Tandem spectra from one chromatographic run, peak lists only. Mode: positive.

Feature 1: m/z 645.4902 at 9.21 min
177.088 100
378.227 19
265.177 19
193.120 17
309.204 15
337.234 14
286.145 12
190.122 8
178.091 8
469.342 7

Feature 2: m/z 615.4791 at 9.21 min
177.089 100
193.119 41
337.233 19
309.201 14
469.352 12
178.090 10
241.066 7
223.060 6
325.233 5
497.383 5

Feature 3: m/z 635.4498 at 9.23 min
635.449 100
633.428 34
523.324 30
521.307 12
524.327 8
522.305 8
409.182 5
577.403 4
449.276 4
523.400 4

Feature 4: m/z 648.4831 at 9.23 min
286.142 100
378.225 78
190.123 70
177.089 52
406.216 45
304.153 36
322.165 29
245.118 22
646.263 22
360.225 17

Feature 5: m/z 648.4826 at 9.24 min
378.226 100
286.143 99
190.123 65
406.219 44
350.164 43
188.109 38
304.152 36
360.217 22
177.090 21
332.221 20

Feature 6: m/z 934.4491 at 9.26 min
299.933 100
599.502 83
636.194 63
300.934 34
600.498 29
764.551 25
506.144 25
285.919 24
637.204 21
767.366 21

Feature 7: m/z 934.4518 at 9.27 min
299.932 100
599.503 62
325.951 59
636.199 55
552.268 50
600.509 36
357.938 25
916.448 20
300.933 20
784.358 20

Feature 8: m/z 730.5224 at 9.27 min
730.519 100
728.494 13
618.394 13
184.075 12
237.045 10
340.207 8
320.150 8
98.061 8
337.271 8
279.078 7

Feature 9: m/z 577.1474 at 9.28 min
410.163 100
187.114 90
243.175 42
411.171 34
412.156 23
577.152 19
354.102 19
215.181 12
282.274 11
575.447 10

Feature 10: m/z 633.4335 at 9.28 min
633.442 100
521.308 52
522.329 23
409.202 18
409.163 13
96.091 13
523.329 13
181.096 12
631.541 12
169.047 12

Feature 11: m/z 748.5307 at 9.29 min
748.533 100
688.511 38
182.084 15
666.534 14
576.384 13
689.515 10
228.094 10
604.520 10
744.502 10
387.167 8

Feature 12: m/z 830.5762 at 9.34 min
830.576 100
236.030 70
770.558 18
828.566 14
599.497 13
621.484 12
352.175 12
95.085 11
335.166 10
260.163 9

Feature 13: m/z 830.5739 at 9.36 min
830.576 100
236.031 37
288.160 19
770.568 14
334.171 13
658.423 10
306.177 9
828.567 8
352.169 8
718.452 7

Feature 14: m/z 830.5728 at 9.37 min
830.578 100
236.030 15
770.548 12
334.169 8
658.426 7
828.561 5
306.163 5
768.559 5
771.542 4
242.155 3

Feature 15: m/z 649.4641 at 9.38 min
649.467 100
647.448 28
213.075 18
537.345 16
294.135 11
304.152 10
535.327 8
589.436 7
538.344 5
193.044 5

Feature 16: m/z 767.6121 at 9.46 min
308.150 100
706.634 19
306.139 18
184.066 18
719.489 15
438.295 15
290.137 14
269.108 12
149.129 11
295.198 11

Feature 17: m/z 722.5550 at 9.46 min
308.149 100
290.141 50
262.144 48
251.091 35
280.152 34
579.356 32
309.152 25
263.150 22
234.155 20
719.514 19

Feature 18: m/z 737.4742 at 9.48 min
737.473 100
599.497 10
308.146 7
575.418 3
123.119 3
164.009 3
576.436 2
597.481 2
276.266 2
573.479 2

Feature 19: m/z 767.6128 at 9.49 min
308.151 100
262.144 29
280.157 23
767.616 22
120.970 19
210.072 18
157.130 18
719.464 16
290.143 15
293.173 15

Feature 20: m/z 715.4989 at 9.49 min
173.134 100
573.488 51
327.229 26
574.492 18
174.134 15
255.211 13
453.223 12
328.233 12
575.501 11
175.147 7

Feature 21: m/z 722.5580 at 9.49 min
308.148 100
244.133 39
290.139 31
720.513 27
262.142 26
251.092 24
280.150 23
288.132 20
309.154 19
291.141 16

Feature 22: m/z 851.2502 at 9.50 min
355.069 100
356.071 35
223.065 21
357.068 21
371.102 17
359.032 14
341.019 14
299.059 14
281.052 13
429.090 12

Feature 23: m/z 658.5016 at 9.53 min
658.500 100
656.485 66
546.375 31
544.359 14
432.241 13
547.383 11
545.361 9
434.247 8
433.242 4
370.239 3

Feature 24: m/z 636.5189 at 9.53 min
264.124 100
262.108 53
218.119 35
220.098 32
236.127 27
216.100 25
192.138 21
163.113 18
190.121 18
150.091 14

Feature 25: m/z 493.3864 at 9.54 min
493.390 100
381.259 78
382.271 19
269.137 15
270.139 9
223.133 8
408.792 5
200.000 4
144.136 4
316.803 4

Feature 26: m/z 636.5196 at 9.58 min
264.124 100
192.136 21
218.116 20
236.131 18
190.123 13
265.122 13
163.115 11
579.360 8
107.050 7
237.126 6

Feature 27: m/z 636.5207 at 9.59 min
264.123 100
327.076 44
265.125 36
192.139 33
453.219 33
579.361 31
454.231 20
220.097 20
310.308 18
150.090 15

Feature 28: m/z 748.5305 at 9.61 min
748.521 100
666.521 38
424.339 38
688.509 35
183.087 27
442.281 26
745.534 25
689.528 20
554.403 20
239.132 19

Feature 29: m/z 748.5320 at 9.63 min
748.535 100
689.505 36
745.522 28
688.528 25
554.395 22
301.217 20
606.556 19
212.064 18
312.212 17
229.091 17

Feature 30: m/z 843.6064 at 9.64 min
843.610 100
783.594 28
217.109 19
784.502 19
335.218 12
719.512 12
337.094 12
761.578 11
187.073 9
342.165 9

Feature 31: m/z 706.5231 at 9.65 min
177.088 100
706.523 88
594.406 35
337.236 35
266.178 32
548.393 31
265.175 25
436.268 22
703.007 20
193.118 20

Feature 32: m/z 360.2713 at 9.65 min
360.272 100
260.157 4
205.125 4
251.240 4
164.071 3
162.038 3
190.903 3
312.194 3
300.165 3
335.956 3

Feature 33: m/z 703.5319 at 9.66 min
177.089 100
337.234 31
265.177 27
193.117 18
338.234 8
425.324 6
266.181 5
194.127 5
249.142 5
281.211 5

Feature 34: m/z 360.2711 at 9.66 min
360.273 100
197.089 6
150.043 4
167.150 4
325.164 4
200.115 3
263.243 3
151.043 3
148.022 2

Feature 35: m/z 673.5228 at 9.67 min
177.089 100
337.235 34
265.177 23
193.120 20
497.384 12
338.244 10
178.092 10
425.329 7
629.374 5
249.146 4

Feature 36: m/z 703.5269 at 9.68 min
177.088 100
265.176 34
337.236 25
193.122 18
497.369 18
266.177 17
138.060 11
297.294 11
498.377 11
281.258 10

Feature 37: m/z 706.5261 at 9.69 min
706.524 100
177.091 30
594.397 25
595.407 19
550.429 18
175.144 17
362.196 16
563.502 15
278.148 15
629.126 15

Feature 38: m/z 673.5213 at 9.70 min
177.089 100
337.234 59
265.178 57
193.122 27
338.242 23
425.326 14
178.091 11
497.390 10
575.504 9
266.178 8

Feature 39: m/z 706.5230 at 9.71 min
706.521 100
594.393 37
482.274 34
266.179 30
337.226 25
177.087 21
474.322 19
237.117 17
199.102 17
550.399 16

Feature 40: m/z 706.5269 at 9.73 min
706.526 100
594.395 39
703.494 19
492.324 19
336.215 13
493.322 12
447.287 11
482.258 9
637.492 9
595.398 9

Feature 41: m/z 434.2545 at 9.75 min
434.253 100
167.995 63
169.989 14
95.088 10
250.050 10
170.007 9
178.100 9
242.190 8
378.189 8
134.111 7

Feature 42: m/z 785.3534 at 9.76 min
563.226 100
107.051 73
184.072 47
619.278 31
565.206 26
564.233 21
415.173 18
563.135 17
219.188 16
620.293 16

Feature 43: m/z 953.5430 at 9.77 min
563.231 100
619.284 83
731.422 46
471.230 36
675.361 34
415.171 33
620.294 29
163.108 27
297.115 26
564.221 22

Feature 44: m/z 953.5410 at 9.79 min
563.228 100
675.351 91
619.293 87
564.224 71
415.172 47
731.407 35
732.422 33
676.368 33
620.294 29
159.076 25

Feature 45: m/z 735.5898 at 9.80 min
391.259 100
279.135 35
735.587 19
409.269 18
651.527 18
539.406 18
623.480 17
251.137 17
392.264 17
733.415 16

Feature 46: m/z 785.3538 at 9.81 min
184.073 100
563.222 96
564.226 32
219.170 31
619.295 26
205.129 24
145.095 18
415.166 17
157.070 15
107.045 15

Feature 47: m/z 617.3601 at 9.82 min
219.174 100
351.120 42
220.181 40
540.010 28
558.013 23
317.094 16
352.136 13
493.185 13
336.124 12
331.117 10

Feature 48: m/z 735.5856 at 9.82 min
391.258 100
732.421 33
392.250 29
279.134 28
163.109 26
599.500 25
521.392 25
363.263 20
213.114 20
123.121 18

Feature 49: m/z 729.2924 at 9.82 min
163.113 100
205.126 33
211.190 23
563.229 21
569.285 19
184.078 17
108.055 16
177.118 16
509.325 16
198.080 14

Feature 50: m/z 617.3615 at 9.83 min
219.173 100
333.116 18
351.127 18
540.006 18
336.123 16
220.181 10
477.994 7
337.095 7
475.190 7
338.121 6

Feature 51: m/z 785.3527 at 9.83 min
184.073 100
563.235 34
415.180 16
149.061 13
564.231 12
185.075 11
195.002 10
221.081 9
619.305 8
113.060 8

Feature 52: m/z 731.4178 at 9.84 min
163.112 100
731.409 55
563.237 33
264.130 20
249.106 19
569.303 19
279.131 18
297.152 18
107.047 18
589.549 18

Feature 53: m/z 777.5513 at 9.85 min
777.545 100
775.538 41
267.086 36
221.079 23
593.372 20
719.522 19
184.069 18
239.099 17
717.532 17
268.094 14

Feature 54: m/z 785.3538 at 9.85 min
184.075 100
163.108 37
107.048 36
304.298 36
563.242 36
619.262 23
783.072 21
276.175 21
151.066 21
267.122 20

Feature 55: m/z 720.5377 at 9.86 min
720.531 100
608.411 51
452.298 47
234.146 24
327.077 24
392.272 23
453.223 18
564.418 18
496.295 17
564.363 13

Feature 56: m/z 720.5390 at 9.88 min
720.539 100
608.421 55
496.282 30
609.420 23
436.270 20
278.141 19
548.395 11
497.289 10
610.410 10
579.382 9

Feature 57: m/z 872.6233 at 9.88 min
872.620 100
812.585 16
362.158 11
813.608 11
870.604 9
700.478 5
185.080 4
573.427 4
380.179 4
298.149 4

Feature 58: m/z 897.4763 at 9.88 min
563.230 100
675.354 56
619.284 47
362.166 43
415.172 43
564.232 35
163.110 33
107.051 23
620.288 21
895.701 20

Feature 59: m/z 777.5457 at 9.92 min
511.354 100
777.547 84
774.592 53
775.594 50
267.088 48
512.357 48
219.170 47
184.070 41
775.527 28
513.367 21

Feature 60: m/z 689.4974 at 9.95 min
689.499 100
577.368 23
465.250 10
578.368 8
579.384 5
253.114 3
384.355 3
269.112 3
466.247 3
541.014 2

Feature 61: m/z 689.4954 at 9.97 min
689.496 100
577.377 24
465.247 11
579.388 10
578.395 6
409.186 4
409.354 3
195.062 3
595.492 3
189.163 3

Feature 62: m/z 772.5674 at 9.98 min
772.567 100
391.283 76
335.224 43
392.279 19
519.355 15
511.347 13
207.137 11
575.431 11
349.261 11
222.154 10

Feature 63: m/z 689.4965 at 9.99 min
689.497 100
579.389 52
577.373 22
465.252 9
578.368 9
223.063 6
167.077 5
223.034 5
580.391 5
686.787 4

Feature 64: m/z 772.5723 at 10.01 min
772.572 100
391.280 47
335.216 35
184.075 25
194.132 14
561.497 13
333.041 11
336.281 11
284.149 11
519.383 11

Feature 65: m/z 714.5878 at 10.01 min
241.071 100
574.484 18
225.114 16
149.137 14
239.054 14
141.056 13
165.076 13
169.045 13
169.092 13
173.131 12

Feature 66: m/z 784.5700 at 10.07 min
575.502 100
184.072 50
784.568 43
674.452 16
263.235 12
116.074 9
672.428 8
576.486 8
246.149 7
109.099 7

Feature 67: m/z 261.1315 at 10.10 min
261.130 100
220.864 13
115.963 13
202.119 12
259.114 11
160.082 8
203.893 7
258.954 6
192.019 6
246.907 5

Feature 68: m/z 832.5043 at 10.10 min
832.508 100
138.050 33
236.031 25
415.221 21
576.267 18
601.525 17
575.507 12
258.014 12
156.060 11
552.271 11

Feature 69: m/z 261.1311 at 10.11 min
261.134 100
126.953 18
243.879 13
170.147 11
150.104 10
219.880 7
192.873 5
230.876 5

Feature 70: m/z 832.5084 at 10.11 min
832.512 100
236.029 29
599.498 9
624.545 8
554.283 8
576.273 8
116.069 7
453.214 7
461.192 7
158.987 7

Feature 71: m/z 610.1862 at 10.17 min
355.070 100
239.093 64
221.084 54
299.059 33
285.007 32
356.071 21
167.056 20
267.001 20
355.040 20
400.980 20

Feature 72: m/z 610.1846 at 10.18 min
355.072 100
285.012 50
221.084 44
299.064 40
400.989 36
281.053 32
356.074 29
239.097 27
267.007 21
357.069 19

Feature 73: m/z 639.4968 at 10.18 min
639.497 100
590.353 18
178.150 16
359.254 16
298.289 13
124.085 13
621.433 13
399.203 13
109.009 12
337.280 11

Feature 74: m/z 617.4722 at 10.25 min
617.474 100
191.110 25
235.095 22
167.993 21
457.981 21
540.024 21
396.994 20
354.949 19
373.952 17
117.959 16

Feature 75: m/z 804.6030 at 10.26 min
804.593 100
802.878 30
801.610 24
621.461 23
437.266 22
236.026 21
691.436 20
802.558 19
744.437 19
800.578 18

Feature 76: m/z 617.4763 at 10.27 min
617.471 100
507.360 23
540.010 21
455.971 20
287.937 18
505.344 17
185.013 15
288.154 15
476.014 14
354.952 13

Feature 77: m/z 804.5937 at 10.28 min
804.589 100
803.071 21
692.473 18
600.509 17
236.017 16
621.495 13
723.446 13
661.962 11
163.158 10
677.486 10

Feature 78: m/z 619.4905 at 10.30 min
540.006 100
477.990 39
455.990 28
413.976 18
393.973 15
269.933 15
617.476 13
541.012 13
351.963 13
475.989 12

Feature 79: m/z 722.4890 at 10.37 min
685.433 100
495.264 18
551.326 18
607.391 12
663.453 8
552.329 7
608.390 6
686.437 5
496.269 4
439.198 3

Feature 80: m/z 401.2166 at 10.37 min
352.680 100
353.674 63
353.178 51
325.146 29
354.169 27
272.112 20
354.672 20
267.960 12
191.139 12
115.965 12

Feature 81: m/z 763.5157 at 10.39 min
101.069 100
164.008 55
621.483 36
763.515 28
719.463 22
599.502 19
600.513 16
622.499 15
551.338 15
644.738 15

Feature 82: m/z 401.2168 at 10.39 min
352.680 100
353.184 50
353.686 36
354.174 15
278.970 13
147.120 12
279.966 10
264.100 10
344.677 10
248.080 9

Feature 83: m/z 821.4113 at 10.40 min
685.442 100
686.432 31
819.622 15
687.459 10
223.097 10
818.610 9
157.171 8
567.318 8
655.335 8
323.290 8

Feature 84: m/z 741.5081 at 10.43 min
741.503 100
599.505 26
306.280 10
600.493 10
458.242 7
204.183 7
307.293 7
242.107 6
592.371 6
625.283 6

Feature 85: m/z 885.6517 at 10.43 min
885.655 100
217.104 39
685.438 19
770.016 13
219.116 13
721.689 13
435.274 13
589.464 13
408.259 11
219.173 11

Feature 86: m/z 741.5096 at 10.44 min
741.509 100
599.501 17
600.506 8
685.433 6
198.976 5
141.964 5
248.198 4
367.174 4
206.130 4
559.527 4

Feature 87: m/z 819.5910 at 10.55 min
819.599 100
817.597 34
817.544 26
115.116 19
464.275 19
256.927 18
301.230 17
336.989 17
650.597 16
705.453 15

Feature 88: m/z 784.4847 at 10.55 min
184.072 100
575.503 37
439.223 18
784.484 18
245.229 15
720.648 14
782.578 12
615.487 11
504.249 11
184.027 10

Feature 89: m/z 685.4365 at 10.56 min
685.433 100
615.497 21
616.496 18
617.501 5
164.954 4
207.071 4
149.093 3
632.939 3
380.250 3
402.187 3

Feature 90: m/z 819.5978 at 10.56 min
819.593 100
817.572 42
817.636 15
616.485 14
615.506 7
708.481 7
167.142 6
165.122 6
749.240 6
705.454 6

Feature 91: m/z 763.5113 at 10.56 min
621.493 100
622.485 100
763.509 90
606.475 82
120.964 79
599.504 58
448.342 56
439.228 45
538.344 41
599.447 38

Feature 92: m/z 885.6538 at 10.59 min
885.656 100
832.525 23
269.975 18
380.075 18
117.963 15
568.244 13
840.391 13
729.509 13
587.548 13
600.507 13

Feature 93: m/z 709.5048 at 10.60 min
642.520 100
641.507 100
495.274 61
551.329 54
607.390 38
608.401 36
663.452 36
664.450 31
707.172 28
496.281 25

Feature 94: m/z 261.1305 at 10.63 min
261.130 100
177.050 22
201.148 18
132.958 16
164.112 15
187.996 10

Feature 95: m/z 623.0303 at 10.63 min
540.008 100
623.030 89
558.026 41
477.988 36
541.011 30
331.957 28
393.967 25
455.985 22
475.990 20
269.936 16

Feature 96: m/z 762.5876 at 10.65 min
762.594 100
650.470 33
164.008 28
606.489 19
622.491 19
621.486 17
382.222 14
280.149 14
392.279 11
520.308 10

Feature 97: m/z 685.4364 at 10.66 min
615.494 100
685.432 82
616.497 49
609.386 10
592.277 8
337.277 8
158.965 8
563.355 7
118.973 7
617.504 7

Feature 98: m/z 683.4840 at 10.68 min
615.492 100
616.497 36
681.261 14
282.282 12
366.983 10
616.555 7
645.448 6
618.488 6
184.947 6
213.191 6

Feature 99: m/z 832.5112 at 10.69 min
832.503 100
576.285 53
236.027 44
439.216 20
283.088 19
299.056 14
357.053 13
219.059 13
697.395 13
149.045 13

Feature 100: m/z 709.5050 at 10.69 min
641.511 100
642.518 61
663.455 27
551.326 25
495.276 19
608.394 15
607.401 13
643.516 11
234.062 11
552.335 10

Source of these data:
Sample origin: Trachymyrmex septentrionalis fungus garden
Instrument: maXis
Study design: Fungus garden extracts from Trachymyrmex septentrionalis ant colonies were profiled by LC-MS/MS to test an ion identity networking workflow. The design is observational across colonies, with methanol blanks and a standard mix.
Preparation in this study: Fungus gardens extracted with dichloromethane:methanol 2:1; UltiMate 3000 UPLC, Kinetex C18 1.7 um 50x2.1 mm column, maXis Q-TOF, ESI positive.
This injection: extract: dichloromethane-methanol 2:1; method: reverse phase C18, ESI positive, maXis Q-TOF; material: fungus garden; latitude and longitude as deposited: 33.08 N, 81.77 W
Dataset: IIN - Fungus-growing T. septentrionalis Gardens Extracts LC-MS/MS
MassIVE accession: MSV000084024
